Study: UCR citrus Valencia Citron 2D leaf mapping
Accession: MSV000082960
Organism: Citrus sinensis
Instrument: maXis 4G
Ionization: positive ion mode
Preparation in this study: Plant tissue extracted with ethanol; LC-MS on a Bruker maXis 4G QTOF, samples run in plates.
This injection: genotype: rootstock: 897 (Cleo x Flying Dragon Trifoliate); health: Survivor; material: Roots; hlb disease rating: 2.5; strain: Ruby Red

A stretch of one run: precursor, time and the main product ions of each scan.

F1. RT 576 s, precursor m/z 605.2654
Abundant (above 20% of base peak): 310.1083; 338.1019; 605.2657
Less abundant (5-20%): 242.0411; 267.0495; 325.2126; 339.1052; 340.1134; 587.2591; 589.2590
Low abundance (below 5%): 134.0391; 250.1626; 252.1777; 280.0565; 284.0572; 298.1118; 338.2095; 379.2849; 454.2611; 547.2743; 548.2206; 602.4438

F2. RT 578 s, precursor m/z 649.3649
Abundant (above 20% of base peak): 105.0326; 254.1173
Less abundant (5-20%): 255.1213; 396.2485; 649.3585
Low abundance (below 5%): 254.0761; 310.1100; 338.0985; 403.1810; 603.2413; 647.2693

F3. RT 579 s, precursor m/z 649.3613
Abundant (above 20% of base peak): 254.1173; 649.3635
Less abundant (5-20%): 105.0326; 255.1194; 396.2505
Low abundance (below 5%): 106.0374; 256.1230; 338.1060; 339.1059; 603.2458; 604.2490; 647.2576

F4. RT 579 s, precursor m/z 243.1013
Abundant (above 20% of base peak): 131.0495; 175.0357; 187.0406; 189.0546; 201.0560; 243.1050
Less abundant (5-20%): 115.0484; 141.0227; 143.0476; 160.0583; 163.0014; 172.0551; 173.0602; 187.0800; 195.0461; 197.9403; 202.0596; 212.0830; 213.0538; 215.1053; 227.0101; 230.0727

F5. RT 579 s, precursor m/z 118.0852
Abundant (above 20% of base peak): 118.0865
Low abundance (below 5%): 115.0042

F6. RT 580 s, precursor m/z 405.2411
Abundant (above 20% of base peak): 189.0537; 203.0709; 243.1023; 255.1046; 267.1060; 309.1508; 405.2372
Less abundant (5-20%): 131.0519; 135.1207; 149.1287; 177.0536; 190.0633; 199.0416; 213.0578; 215.0657; 229.0834; 234.1221; 250.1564; 257.1201; 269.1192; 295.1290; 384.8526

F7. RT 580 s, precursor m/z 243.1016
Abundant (above 20% of base peak): 131.0498; 189.0542; 243.1026
Less abundant (5-20%): 121.0974; 133.0647; 145.0606; 155.0896; 158.0640; 159.0314; 159.0482; 175.9759; 183.1294; 187.0438; 190.8729; 195.0504; 200.0556; 201.0518; 203.0744; 218.0731; 220.0362; 222.1086; 239.1093

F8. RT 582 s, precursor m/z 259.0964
Abundant (above 20% of base peak): 259.0972
Less abundant (5-20%): 189.0623; 205.0487; 229.0511; 234.9375; 252.9504
Low abundance (below 5%): 145.9996; 169.0574; 179.0607; 182.9594; 197.0872; 201.0279; 203.0873; 209.9454; 216.9243; 217.0579; 226.0550; 227.0670; 229.0169; 231.0547; 231.1021; 236.9445

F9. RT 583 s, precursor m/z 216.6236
Abundant (above 20% of base peak): 193.0606; 205.1177; 214.1219
Less abundant (5-20%): 82.0727; 95.9638; 115.9914; 153.9411; 161.0342; 161.0909; 170.0382; 179.0468; 182.0507; 184.0518; 184.0750; 193.0238; 195.0347; 196.1122; 202.1225; 206.1272; 207.0658; 208.0239; 214.8695

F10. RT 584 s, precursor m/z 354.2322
Abundant (above 20% of base peak): 354.2322
Less abundant (5-20%): 196.1123; 205.1181; 214.1197
Low abundance (below 5%): 95.0866; 110.9711; 123.1137; 128.9829; 146.9980; 174.1167; 187.1062; 187.7954; 187.8366; 191.1196; 243.0912; 257.1044; 317.2478; 331.3004; 333.0735; 335.2544; 345.2075; 352.2834

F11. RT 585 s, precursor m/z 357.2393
Abundant (above 20% of base peak): 357.2423
Less abundant (5-20%): 354.7340; 355.2365
Low abundance (below 5%): 82.9807; 95.0752; 105.0366; 110.9732; 133.0973; 159.0566; 185.0861; 190.8711; 193.1914; 219.1059; 251.0791; 256.9416; 258.0910; 281.2323; 299.1223; 332.3246; 347.0239; 350.0761; 355.6897

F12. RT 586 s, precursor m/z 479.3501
Abundant (above 20% of base peak): 479.3486
Less abundant (5-20%): 353.3089
Low abundance (below 5%): 109.0232; 127.0152; 135.1145; 183.0315; 188.9612; 215.0361; 251.0692; 266.0724; 267.0707; 269.0846; 287.0757; 309.1703; 316.0195; 316.6696; 324.6792; 354.2431; 354.3087; 381.2396; 397.3019; 407.3024

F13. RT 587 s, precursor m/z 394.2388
Abundant (above 20% of base peak): 121.0270
Less abundant (5-20%): 326.1760; 354.2361; 394.2353
Low abundance (below 5%): 121.1282; 130.9987; 147.1090; 250.1443; 352.7652; 361.7485; 377.1882

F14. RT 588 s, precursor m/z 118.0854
Abundant (above 20% of base peak): 118.0858
Less abundant (5-20%): 94.9401

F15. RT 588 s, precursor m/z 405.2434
Abundant (above 20% of base peak): 163.1485; 189.0533; 229.0834; 243.0991; 255.0999; 257.1125; 281.1178; 405.2405
Less abundant (5-20%): 105.0700; 123.1158; 149.1345; 161.0565; 177.0538; 203.0763; 203.1802; 252.1729; 282.1245; 295.1311; 312.1151; 356.9793; 359.1511; 403.2542

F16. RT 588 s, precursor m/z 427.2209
Abundant (above 20% of base peak): 427.2247
Less abundant (5-20%): 107.0844; 111.1157; 123.1183; 125.1291; 145.0973; 151.1120; 231.1297; 239.1467; 247.0853; 277.1075; 285.1815; 343.1893; 348.2107; 381.0731; 385.3448; 390.1841; 402.9781; 424.6969; 424.8495; 425.2293; 425.3240

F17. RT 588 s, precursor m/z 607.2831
Abundant (above 20% of base peak): 310.1061; 338.1033; 589.2650; 605.2644; 607.2798
Less abundant (5-20%): 196.1127; 311.1140; 339.1063; 340.1249; 587.2552; 590.2643
Low abundance (below 5%): 252.1742; 255.0491; 267.0471; 284.0558; 292.0999; 308.0964; 322.0714; 341.1029; 350.0999; 521.2025; 605.3926

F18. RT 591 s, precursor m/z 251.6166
Abundant (above 20% of base peak): 99.9846; 159.0422; 165.1273; 167.0803; 168.0439; 169.0487; 180.0910; 196.0475; 198.0623; 198.1179; 220.1112; 221.0854; 230.0952; 231.1052; 234.1251; 235.1370; 235.2508; 239.0972; 240.1127; 242.1041; 249.0564; 249.1167

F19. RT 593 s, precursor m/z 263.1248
Abundant (above 20% of base peak): 159.0386; 168.0455; 177.0457; 189.0555; 231.0924; 240.1094; 249.1128
Less abundant (5-20%): 144.0742; 153.0194; 160.0374; 179.0451; 196.0587; 200.0602; 207.0675; 225.0861; 226.0940; 226.1719; 232.2941; 242.8502; 250.1225; 251.8432; 258.1182

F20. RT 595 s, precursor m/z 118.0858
Abundant (above 20% of base peak): 118.0860
Low abundance (below 5%): 94.9457

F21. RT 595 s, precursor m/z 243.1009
Abundant (above 20% of base peak): 131.0493; 189.0557; 243.0986
Less abundant (5-20%): 103.0540; 129.0663; 143.0507; 161.0433; 168.0428; 174.0607; 175.0399; 185.0576; 190.0556; 199.0741; 201.0930; 203.0729; 209.9450; 227.0682; 232.9237; 238.9140
Low abundance (below 5%): 158.0081; 173.0505; 221.9469

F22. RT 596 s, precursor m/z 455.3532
Abundant (above 20% of base peak): 107.0871; 113.0575; 147.1176; 159.1174; 162.1389; 187.1472; 201.1234; 201.1678; 225.1570; 295.2371; 313.2565; 412.8040; 437.3420; 455.3517
Less abundant (5-20%): 119.0834; 133.0980; 185.1383; 199.1476; 347.2713; 366.2962; 379.2942; 412.3145

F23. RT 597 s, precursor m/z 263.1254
Abundant (above 20% of base peak): 159.0387; 168.0442; 177.0486; 186.0541; 231.1040; 240.1099; 249.1151; 252.1166
Less abundant (5-20%): 120.0933; 127.0182; 150.0280; 155.0355; 181.0609; 181.8242; 182.0674; 187.1470; 204.0778; 210.0725; 222.1004; 251.1056; 261.1203; 263.1238

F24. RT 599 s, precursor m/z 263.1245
Abundant (above 20% of base peak): 159.0395; 168.0422; 177.0484; 186.0550; 231.1022; 240.1096; 249.1143; 252.1194
Less abundant (5-20%): 150.0331; 178.0529; 181.0495; 187.0542; 197.0872; 210.0680; 222.1015; 224.0882; 241.1101; 261.1268; 263.1235
Low abundance (below 5%): 179.0572; 199.0889; 252.2392

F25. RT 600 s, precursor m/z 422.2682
Abundant (above 20% of base peak): 163.1493; 189.0536; 203.0710; 229.0881; 243.1026; 255.1005; 269.1150; 405.2391
Less abundant (5-20%): 95.0826; 131.0495; 164.1534; 190.0608; 203.1793; 204.0634; 255.0521; 265.1165; 281.1150; 282.1277; 291.1491; 296.1265; 376.6589; 399.7141

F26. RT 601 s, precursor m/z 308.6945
Abundant (above 20% of base peak): 199.0638; 217.0718; 256.1589; 265.1603; 294.6812; 297.1845; 297.6927; 306.1855
Less abundant (5-20%): 126.8707; 159.1175; 173.1285; 181.0544; 187.0715; 200.0892; 218.1130; 238.1541; 247.1452; 286.1837; 295.1457; 295.1937; 297.2969; 298.1892

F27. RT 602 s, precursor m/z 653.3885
Abundant (above 20% of base peak): 651.3060; 653.3884
Less abundant (5-20%): 324.0850; 338.0992; 339.1037; 340.1168; 413.1770; 420.1404; 427.2282; 605.2586
Low abundance (below 5%): 241.2166; 266.1527; 267.1184; 268.1674; 310.0671; 325.0979; 341.1219; 390.0972; 409.2526; 421.1410; 449.2814; 637.3043

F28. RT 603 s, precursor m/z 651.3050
Abundant (above 20% of base peak): 241.2157; 338.1034; 651.3054
Less abundant (5-20%): 245.1363; 254.1192; 266.1589; 267.1182; 282.1849; 284.0504; 310.1096; 311.1134; 324.0873; 339.1081; 340.1172; 409.2617; 413.1743; 420.1448; 427.3083; 449.2918; 583.2464; 605.2589
Low abundance (below 5%): 453.2031

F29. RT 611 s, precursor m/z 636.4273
Abundant (above 20% of base peak): 181.0877; 196.1128; 266.1525; 284.1640
Less abundant (5-20%): 180.0822; 182.0899; 183.1075; 197.1167; 224.1047; 226.1242; 233.1222; 236.1429; 238.1579; 248.1442; 267.1568; 285.1700; 619.4160; 636.4244
Low abundance (below 5%): 168.0800; 184.1087; 239.1656; 618.4242

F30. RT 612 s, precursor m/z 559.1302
Abundant (above 20% of base peak): 559.1311
Less abundant (5-20%): 373.0995
Low abundance (below 5%): 223.0608; 224.0633; 225.0618; 226.0447; 264.1642; 299.0713; 301.0603; 355.0694; 358.0733; 371.0896; 372.0921; 374.0979; 396.2499; 425.1684; 486.4264; 540.1992; 545.1984; 551.3970; 556.2249; 557.3104

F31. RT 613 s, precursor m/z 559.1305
Abundant (above 20% of base peak): 559.1307
Low abundance (below 5%): 207.0292; 223.0644; 224.0734; 225.0608; 226.0440; 227.0414; 281.0488; 282.0480; 287.0044; 297.0843; 298.0859; 299.0771; 301.0648; 303.0196; 355.0694; 356.0714; 357.0672; 371.0989; 372.0948; 373.1010; 374.1017

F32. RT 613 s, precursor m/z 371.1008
Abundant (above 20% of base peak): 266.9977; 285.0112; 299.0580; 355.0690; 356.0774; 371.1049
Less abundant (5-20%): 75.0415; 121.0608; 149.0410; 167.0393; 179.9698; 215.0273; 219.0341; 243.0284; 267.9861; 268.9778; 284.9785; 286.0112; 303.0256; 319.1683; 355.0283; 357.0762

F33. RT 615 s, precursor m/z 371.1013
Abundant (above 20% of base peak): 267.9934; 285.0078; 355.0699
Less abundant (5-20%): 121.0665; 149.0425; 167.0535; 168.0608; 184.9514; 189.1656; 196.9659; 266.9723; 268.9792; 283.0312; 299.0601; 300.0609; 317.0053; 330.3810; 334.0144; 356.0705; 357.0707; 357.2648; 360.6523

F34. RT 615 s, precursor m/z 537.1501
Abundant (above 20% of base peak): 196.1124; 223.0616; 225.0418; 252.1739; 299.0643; 355.0679; 371.1059
Less abundant (5-20%): 167.0550; 209.0092; 224.0652; 250.1580; 253.1712; 266.9943; 281.0506; 285.0106; 286.0109; 297.0839; 356.0733; 372.0955; 445.1140; 479.2799; 507.4882

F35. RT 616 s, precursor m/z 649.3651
Abundant (above 20% of base peak): 105.0324; 254.1170
Less abundant (5-20%): 255.1203; 396.2503; 649.3615

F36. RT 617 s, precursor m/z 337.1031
Abundant (above 20% of base peak): 337.1029
Less abundant (5-20%): 136.0122; 139.9839; 155.0870; 157.0997; 183.0149; 195.0512; 209.1347; 227.0645; 233.1135; 256.0770; 275.9608; 290.8878; 292.2010; 293.6881; 296.3286; 297.1742; 308.8977; 311.8834; 331.2062; 332.2269; 335.2307

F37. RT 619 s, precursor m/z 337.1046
Abundant (above 20% of base peak): 337.1045
Less abundant (5-20%): 111.1155; 199.0244; 212.9252; 230.0835; 236.9000; 237.1153; 249.1637; 252.1834; 267.2045; 274.8242; 284.9967; 297.9046; 309.1782; 311.8608; 315.2034; 320.2656; 330.1326; 331.1938; 332.8483; 333.0793; 335.2530

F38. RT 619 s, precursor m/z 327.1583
Abundant (above 20% of base peak): 271.0959; 286.3076; 297.1103; 327.1550
Less abundant (5-20%): 101.0504; 125.0776; 135.1147; 175.0335; 185.0508; 192.0939; 203.0344; 213.0585; 215.0356; 217.0459; 229.0415; 233.9387; 239.0700; 241.9020; 242.0848; 281.9742; 285.1073; 307.1404

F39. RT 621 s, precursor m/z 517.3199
Abundant (above 20% of base peak): 250.1593
Less abundant (5-20%): 220.1136; 234.1286; 235.1353; 251.1626
Low abundance (below 5%): 128.0529; 168.0771; 180.0849; 221.1128; 236.1460; 252.1636; 314.8865; 448.4940; 459.2465; 477.3278; 515.2797; 515.3104; 515.3503

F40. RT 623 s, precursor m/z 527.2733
Abundant (above 20% of base peak): 365.1349; 425.2083; 527.2769
Less abundant (5-20%): 133.0990; 137.1319; 205.0905; 245.0275; 254.0503; 264.1335; 265.0794; 268.0695; 270.9088; 275.0834; 285.1315; 345.1408; 374.2081; 426.2074; 426.4101; 427.2084; 471.2076; 524.3297
Low abundance (below 5%): 120.0413

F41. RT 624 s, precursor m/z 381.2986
Abundant (above 20% of base peak): 381.2971
Less abundant (5-20%): 378.7939
Low abundance (below 5%): 116.0438; 124.0916; 145.0699; 148.0506; 245.1547; 276.2367; 287.8853; 302.9785; 313.1454; 318.0479; 322.8023; 341.2376; 355.7210; 359.2346; 364.2935; 371.7191; 373.2883; 377.7867; 379.2999; 379.7966

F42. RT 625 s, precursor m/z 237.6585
Abundant (above 20% of base peak): 131.0002; 149.0109; 167.0211; 217.1452; 226.1506
Less abundant (5-20%): 83.0848; 95.0756; 138.0863; 169.9276; 174.9040; 176.0473; 194.1489; 208.1482; 214.9639

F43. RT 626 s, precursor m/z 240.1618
Abundant (above 20% of base peak): 81.0674; 130.9957; 149.0109; 167.0212; 217.1434; 226.1490
Less abundant (5-20%): 98.9720; 109.1019; 112.9873; 119.0004; 123.1130; 131.0537; 137.0171; 144.0557; 147.0627; 172.0282; 173.0524; 177.0563; 192.8865; 226.7624; 227.1476; 228.9304

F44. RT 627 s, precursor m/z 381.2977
Abundant (above 20% of base peak): 121.0275; 381.2976
Less abundant (5-20%): 359.2429; 379.2827
Low abundance (below 5%): 83.0879; 105.0355; 143.0868; 149.0109; 161.1346; 203.1765; 223.0540; 227.0412; 257.0872; 311.1637; 313.1477; 342.2407; 349.2773; 360.2622; 361.2061; 370.1499; 378.7994; 379.2274

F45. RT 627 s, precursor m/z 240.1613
Abundant (above 20% of base peak): 149.0119; 167.0249; 174.9012; 198.1012; 217.1470; 217.8253; 226.1503
Less abundant (5-20%): 95.0914; 96.0918; 97.1034; 109.0940; 115.9657; 137.0086; 171.9787; 189.0513; 198.2184; 201.0573; 208.1522; 208.2045; 210.2356; 231.1036; 238.1667

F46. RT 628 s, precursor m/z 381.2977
Abundant (above 20% of base peak): 121.0290; 381.2988
Less abundant (5-20%): 109.0983; 119.0901; 161.0207; 216.0356; 241.1676; 271.0958; 311.1635; 311.8478; 312.1739; 327.0669; 328.1451; 332.0523; 339.0288; 341.2339; 346.2674; 355.8430; 378.7923; 379.2241
Low abundance (below 5%): 106.0404; 195.0621

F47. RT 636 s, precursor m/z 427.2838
Abundant (above 20% of base peak): 149.1303; 163.1489; 203.1841; 219.2056; 325.2126; 326.2192; 409.3776
Less abundant (5-20%): 93.0719; 109.0966; 121.0981; 157.1005; 161.1355; 165.1590; 179.1434; 191.1799; 218.1950; 299.2399; 327.3129; 333.0081; 407.3656; 410.3809; 425.3714

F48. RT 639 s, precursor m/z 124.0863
Abundant (above 20% of base peak): 124.0864
Less abundant (5-20%): 123.0915
Low abundance (below 5%): 123.0533; 124.0249

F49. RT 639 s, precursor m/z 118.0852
Abundant (above 20% of base peak): 118.0850
Less abundant (5-20%): 76.9313

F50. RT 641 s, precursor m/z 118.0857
Abundant (above 20% of base peak): 118.0863
Less abundant (5-20%): 94.9422

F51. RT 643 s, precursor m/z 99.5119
Abundant (above 20% of base peak): 88.0012; 88.0245; 88.1213; 97.0104; 98.0092

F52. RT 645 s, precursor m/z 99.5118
Abundant (above 20% of base peak): 88.0049; 97.0056

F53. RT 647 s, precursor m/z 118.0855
Abundant (above 20% of base peak): 118.0849
Less abundant (5-20%): 112.9518

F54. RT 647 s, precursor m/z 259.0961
Abundant (above 20% of base peak): 229.0517; 259.0934
Less abundant (5-20%): 141.0205; 172.0789; 189.0563; 198.0731; 203.0352; 205.0467; 216.0768; 216.9296; 224.1332; 226.1628; 227.0729; 235.0081; 243.0644; 252.9118; 252.9484; 253.8911
Low abundance (below 5%): 129.0671; 159.0422; 164.0829; 203.0710

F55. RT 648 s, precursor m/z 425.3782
Abundant (above 20% of base peak): 121.0992; 123.1149; 135.1203; 147.1185; 149.1333; 175.1468; 205.1919; 219.2053; 231.1722; 245.1890; 301.2503; 423.3639; 425.3784
Less abundant (5-20%): 81.0666; 107.0844; 109.0979; 119.0814; 137.1340; 201.1607; 204.1833; 215.1754; 338.6720

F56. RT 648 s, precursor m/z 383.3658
Abundant (above 20% of base peak): 123.1170; 135.1165; 239.1634; 319.2664; 383.3631
Less abundant (5-20%): 85.0977; 93.0701; 131.0817; 149.1133; 161.1345; 165.0905; 183.0983; 234.7432; 255.1934; 273.3379; 310.7064; 313.1971; 340.6961; 344.0935; 353.2397; 370.9183; 381.2948

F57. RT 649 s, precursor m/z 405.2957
Abundant (above 20% of base peak): 405.2983
Less abundant (5-20%): 131.0480; 202.0816; 219.0870; 308.9773; 340.9890; 373.2059
Low abundance (below 5%): 89.0612; 137.1306; 156.8886; 187.0376; 228.1150; 264.1004; 267.8226; 268.8502; 281.1150; 334.1138; 338.8424; 380.2276; 394.2440; 403.2312; 403.3453

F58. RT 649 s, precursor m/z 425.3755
Abundant (above 20% of base peak): 123.1168; 149.1300; 177.1659; 213.1695; 423.3593; 425.3790
Less abundant (5-20%): 97.0615; 128.1398; 147.1195; 150.1367; 161.1249; 187.1492; 189.1608; 203.1432; 205.1930; 207.1897; 217.1613; 219.2123; 245.1885; 253.2009; 407.3552; 408.3759

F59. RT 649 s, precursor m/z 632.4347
Abundant (above 20% of base peak): 166.0498; 396.2504; 405.2929; 629.4073; 630.4158; 632.4316
Less abundant (5-20%): 121.0316; 162.1361; 167.0538; 186.0710; 191.1760; 192.1875; 252.1682; 255.0698; 311.7000; 330.1972; 378.9839; 381.0100; 397.2519; 404.1962; 406.3010; 630.3860

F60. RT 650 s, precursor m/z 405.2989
Abundant (above 20% of base peak): 405.2981
Less abundant (5-20%): 76.9322; 81.0315; 81.0688; 96.0138; 183.0415; 233.8815; 246.9163; 257.0787; 278.8255; 297.2494; 303.0341; 347.1785; 368.4303; 381.0305
Low abundance (below 5%): 140.9882; 184.8886; 201.0530; 297.1469; 322.8357; 331.2119; 369.2064

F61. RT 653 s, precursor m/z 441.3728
Abundant (above 20% of base peak): 441.3762
Less abundant (5-20%): 84.0887; 95.0829; 121.1016; 195.0604; 199.1129; 214.2402; 217.1617; 219.2193; 229.0802; 230.8174; 240.8825; 247.1572; 295.1775; 322.9975; 338.1616; 421.3800; 423.3652; 424.3686
Low abundance (below 5%): 98.9754; 159.1140; 187.0720

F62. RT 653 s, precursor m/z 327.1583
Abundant (above 20% of base peak): 297.1137; 327.1621
Less abundant (5-20%): 126.9669; 181.0663; 185.0605; 187.0751; 211.0765; 214.0604; 227.0743; 239.0728; 241.0585; 253.1227; 259.0974; 263.8950; 271.0900; 272.1022; 279.9064; 282.9015; 284.9126; 286.9610; 294.0616; 316.1743

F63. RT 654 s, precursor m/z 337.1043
Abundant (above 20% of base peak): 337.1009
Less abundant (5-20%): 81.0710; 140.8837; 161.0973; 177.0707; 219.9907; 229.0786; 284.9258; 288.8509; 296.1742; 309.8763; 311.0846; 311.9844; 313.2063; 317.0182; 335.2255; 335.2717
Low abundance (below 5%): 318.2389
